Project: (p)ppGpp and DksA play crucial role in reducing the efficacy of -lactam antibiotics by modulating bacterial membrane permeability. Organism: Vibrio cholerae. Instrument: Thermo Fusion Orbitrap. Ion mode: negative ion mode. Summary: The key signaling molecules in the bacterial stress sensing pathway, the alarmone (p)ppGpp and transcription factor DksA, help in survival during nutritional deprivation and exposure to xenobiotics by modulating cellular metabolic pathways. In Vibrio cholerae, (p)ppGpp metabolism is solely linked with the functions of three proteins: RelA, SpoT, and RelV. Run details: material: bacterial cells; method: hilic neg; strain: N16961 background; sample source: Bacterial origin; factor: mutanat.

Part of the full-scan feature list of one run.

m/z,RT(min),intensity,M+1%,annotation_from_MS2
117.0192,4.78,6.1e6,4,
73.0293,4.78,6.0e5,3,
99.0086,4.78,1.4e5,5,
97.0657,4.81,2.0e5,7,
185.0455,4.84,4.6e5,9,C8H9O5-
141.0556,4.84,2.2e5,7,
344.1829,4.84,6.4e4,-,C15H26N3O6-
282.0846,4.93,8.5e5,11,C10H12N5O5-
261.0552,5.10,2.5e5,10,C9H13N2O5S-
237.0617,5.10,1.5e5,9,C8H13O8-
115.0035,5.19,1.3e6,4,C4H3O4-
71.0137,5.19,1.0e5,-,
231.0147,5.19,9.6e4,11,
188.9362,5.19,8.9e4,-,
148.0436,5.28,1.1e5,6,
339.2001,5.31,2.9e5,23,
719.4875,5.31,2.0e5,45,PG 32:1; C38H73O10P [M-H]-
325.1845,5.31,1.9e5,18,
215.0674,5.31,1.3e5,10,C8H11N2O5-
745.5031,5.31,1.2e5,43,PG 34:2; C40H75O10P [M-H]-
717.4717,5.31,7.3e4,40,
160.8419,5.34,3.8e5,5,
245.0434,5.34,1.3e5,-,
164.8360,5.34,1.2e5,-,
217.0485,5.34,1.1e5,7,
92.9278,5.34,1.0e5,-,
136.8916,5.34,8.7e4,-,
332.6970,5.34,7.9e4,-,
218.0670,5.34,7.6e4,-,
164.8393,5.34,7.3e4,-,
258.7643,5.34,7.3e4,-,
94.9249,5.34,7.3e4,-,
153.8685,5.34,6.9e4,-,
173.0091,5.34,6.0e4,-,
220.9710,5.34,6.0e4,-,
197.8079,5.37,3.2e5,2,
195.8108,5.37,2.3e5,3,
96.9696,5.37,8.8e4,-,
215.0328,5.46,7.3e5,7,
958.5186,5.46,4.0e5,109,
